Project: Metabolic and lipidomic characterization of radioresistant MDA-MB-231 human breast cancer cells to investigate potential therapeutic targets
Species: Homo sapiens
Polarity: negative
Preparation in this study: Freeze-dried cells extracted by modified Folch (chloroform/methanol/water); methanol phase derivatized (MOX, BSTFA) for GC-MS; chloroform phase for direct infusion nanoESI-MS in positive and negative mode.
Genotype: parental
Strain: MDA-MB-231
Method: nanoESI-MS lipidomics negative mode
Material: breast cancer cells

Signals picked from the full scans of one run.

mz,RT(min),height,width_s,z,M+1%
559.8,0.02,3.7e3,3,-,-
811.4,0.02,2.7e3,3,-,-
577.1,0.02,2.7e3,2,-,-
606.3,0.02,3.3e3,9,-,-
549.8,0.02,3.1e3,1,-,-
611.4,0.03,3.8e3,1,-,-
597.1,0.03,2.7e3,2,-,-
593.6,0.03,4.0e3,1,-,-
534.1,0.03,4.0e3,3,-,-
592.7,0.03,2.4e3,2,-,-
784.5,0.03,3.2e3,1,-,-
632.1,0.04,2.8e3,3,-,-
636.9,0.04,2.5e3,4,-,-
558.4,0.04,4.0e3,1,-,-
567.7,0.04,3.2e3,3,-,-
577.6,0.04,3.6e3,3,-,-
609.7,0.05,4.0e3,5,-,-
630.8,0.05,2.9e3,3,-,-
538.4,0.05,4.2e3,2,-,-
613.8,0.05,2.9e3,2,-,-
580.1,0.05,4.0e3,3,-,-
617.4,0.05,2.4e3,2,-,-
759.1,0.05,4.1e3,9,-,-
809.7,0.05,3.3e3,4,-,-
640.0,0.05,3.1e3,5,-,-
749.6,0.05,2.6e3,6,-,-
548.9,0.05,2.4e3,7,-,-
764.5,0.05,2.4e3,5,-,-
539.0,0.06,6.0e3,5,-,-
558.2,0.06,5.0e3,4,-,-
785.0,0.06,4.7e3,2,-,-
593.4,0.06,3.1e3,2,-,-
592.1,0.06,5.0e3,7,-,-
776.5,0.06,2.8e3,5,-,-
593.8,0.06,5.4e3,1,-,-
576.0,0.06,3.9e3,3,-,-
784.7,0.06,3.8e3,6,-,-
716.6,0.06,2.3e3,3,-,-
538.5,0.06,4.5e3,2,-,-
612.3,0.06,4.2e3,4,-,-
539.4,0.06,4.2e3,3,-,-
592.3,0.06,4.8e3,2,-,-
807.1,0.06,3.7e3,5,-,-
776.5,0.06,3.1e3,7,-,-
835.6,0.07,4.6e3,5,-,-
758.0,0.07,4.5e3,1,-,-
552.1,0.07,4.1e3,5,-,-
837.5,0.07,3.2e3,4,-,-
510.1,0.07,3.1e3,6,-,-
1068.6,0.07,2.7e3,3,-,-
595.2,0.07,5.8e3,6,-,-
582.2,0.07,4.7e3,4,-,-
861.7,0.07,3.4e3,3,1,72
888.5,0.07,3.2e3,6,-,-
783.5,0.07,2.8e3,4,-,-
889.5,0.07,3.1e3,1,-,-
774.5,0.07,2.7e3,5,-,-
791.4,0.07,2.6e3,6,-,-
576.8,0.07,2.6e3,8,-,-
746.4,0.07,2.5e3,4,-,-
844.4,0.07,2.5e3,7,-,-
747.6,0.08,6.5e3,4,-,-
558.7,0.08,5.4e3,1,-,-
590.0,0.08,4.2e3,8,-,-
556.9,0.08,4.0e3,11,-,-
595.8,0.08,4.2e3,2,-,-
569.4,0.08,2.4e3,2,-,-
561.6,0.08,6.0e3,2,-,-
569.2,0.08,3.6e3,9,-,-
785.0,0.08,3.4e3,2,-,-
615.2,0.08,3.1e3,12,-,-
596.4,0.08,5.9e3,2,-,-
616.7,0.08,3.2e3,3,-,-
810.4,0.08,2.8e3,2,-,-
648.3,0.08,2.6e3,5,-,-
808.1,0.08,6.0e3,3,-,-
608.1,0.08,5.4e3,6,-,-
863.8,0.08,4.4e3,2,-,-
577.8,0.09,5.6e3,3,-,-
560.6,0.09,5.2e3,2,-,-
607.0,0.09,5.1e3,4,-,-
534.1,0.09,3.7e3,10,-,-
732.2,0.09,2.3e3,6,-,-
610.9,0.09,6.5e3,11,-,-
615.6,0.09,4.6e3,3,-,-
551.1,0.09,3.0e3,3,-,-
591.7,0.09,2.6e3,2,-,-
836.5,0.09,4.2e3,3,-,-
1062.3,0.09,2.5e3,2,-,-
790.4,0.09,4.7e3,10,-,-
861.4,0.09,4.2e3,2,-,-
578.4,0.09,3.8e3,1,-,-
632.1,0.09,3.7e3,6,-,-
539.5,0.09,3.6e3,2,-,-
719.8,0.09,3.1e3,5,-,-
613.6,0.09,2.6e3,2,-,-
568.2,0.09,6.1e3,12,-,-
578.0,0.09,5.4e3,5,-,-
533.8,0.09,3.0e3,9,-,-
1012.3,0.10,2.6e3,4,-,-
634.4,0.10,2.3e3,2,-,-
576.1,0.10,3.8e3,5,-,-
614.0,0.10,3.3e3,3,-,-
510.3,0.10,3.2e3,5,-,-
792.4,0.10,2.8e3,11,-,-
884.5,0.10,2.3e3,5,-,-
534.5,0.10,5.3e3,1,-,-
612.0,0.10,5.0e3,9,-,-
510.7,0.10,4.4e3,2,-,-
748.6,0.10,4.3e3,5,-,-
861.6,0.10,4.2e3,4,-,-
509.5,0.10,4.0e3,1,-,-
805.5,0.10,3.8e3,11,-,-
775.6,0.10,3.1e3,7,-,-
783.6,0.10,2.9e3,5,-,-
1067.0,0.10,2.5e3,3,-,-
649.0,0.10,2.4e3,7,-,-
883.5,0.10,2.4e3,6,-,-
589.5,0.10,3.0e3,3,-,-
635.0,0.10,3.0e3,5,-,-
863.5,0.11,6.3e3,5,-,-
718.6,0.11,4.9e3,6,-,-
567.1,0.11,4.6e3,7,-,-
590.2,0.11,4.0e3,3,-,-
888.6,0.11,3.8e3,7,1,59
618.2,0.11,3.4e3,3,-,-
600.0,0.11,3.0e3,5,-,-
597.9,0.11,2.9e3,5,-,-
508.3,0.11,2.8e3,3,-,-
512.1,0.11,2.7e3,6,-,-
844.5,0.11,2.5e3,7,1,74
820.4,0.11,2.5e3,4,-,-
812.4,0.11,2.4e3,3,-,-
578.8,0.11,2.3e3,1,-,-
511.2,0.11,5.4e3,15,1,39
889.6,0.11,3.2e3,4,-,-
592.1,0.11,5.4e3,9,-,-
612.6,0.11,4.2e3,4,-,-
1042.8,0.11,3.0e3,1,-,-
865.5,0.11,2.3e3,5,-,-
583.1,0.11,6.1e3,9,-,-
577.7,0.11,3.9e3,1,-,-
577.1,0.11,2.9e3,9,-,-
590.5,0.11,2.8e3,2,-,-
766.6,0.11,2.4e3,4,-,-
560.0,0.11,3.4e3,1,-,-
758.4,0.11,3.0e3,2,-,-
619.0,0.11,2.7e3,7,-,-
864.9,0.11,2.5e3,1,-,-
610.6,0.12,5.5e3,3,-,-
582.4,0.12,5.3e3,9,-,-
593.7,0.12,5.2e3,1,-,-
511.6,0.12,3.4e3,3,-,-
635.9,0.12,2.5e3,4,-,-
1059.0,0.12,2.3e3,2,1,87
558.6,0.12,5.0e3,4,-,-
596.8,0.12,3.0e3,3,-,-
814.5,0.12,2.7e3,4,-,-
1062.0,0.12,2.6e3,11,-,-
816.4,0.12,2.5e3,5,-,-
616.3,0.12,6.0e3,4,-,-
539.1,0.12,5.4e3,4,-,-
790.1,0.12,3.5e3,3,-,-
639.9,0.12,3.1e3,8,-,-
1029.5,0.12,2.6e3,3,-,-
719.6,0.12,3.7e3,12,1,58
606.3,0.12,3.3e3,11,-,-
1040.3,0.12,3.1e3,7,-,-
510.0,0.12,2.8e3,2,-,-
886.6,0.12,5.5e3,2,-,-
582.6,0.12,5.0e3,7,-,-
508.4,0.12,2.9e3,3,-,-
538.1,0.13,5.3e3,8,-,-
862.6,0.13,2.5e3,7,-,-
632.5,0.13,2.5e3,2,-,-
579.5,0.13,2.4e3,4,-,-
789.3,0.13,5.5e3,11,-,-
510.2,0.13,3.2e3,8,-,-
783.2,0.13,2.4e3,7,-,-
835.6,0.13,5.7e3,5,1,80
611.9,0.13,4.8e3,6,-,-
748.3,0.13,3.9e3,1,1,68
552.3,0.13,3.2e3,7,-,-
566.7,0.13,3.2e3,1,-,-
539.5,0.13,2.9e3,1,-,-
1062.8,0.13,2.5e3,5,-,-
1038.3,0.13,2.3e3,10,-,-
552.0,0.13,2.8e3,1,-,-
575.6,0.13,2.3e3,3,-,-
757.8,0.14,3.9e3,5,-,-
559.6,0.14,3.5e3,1,-,-
626.2,0.14,3.3e3,7,-,-
620.1,0.14,2.7e3,5,-,-
1030.3,0.14,2.6e3,1,-,-
609.0,0.14,6.5e3,4,-,-
567.1,0.14,4.2e3,6,-,-
783.8,0.14,4.0e3,10,-,-
819.6,0.14,3.6e3,1,-,-
577.3,0.14,3.3e3,8,-,-
1014.5,0.14,2.8e3,15,-,-
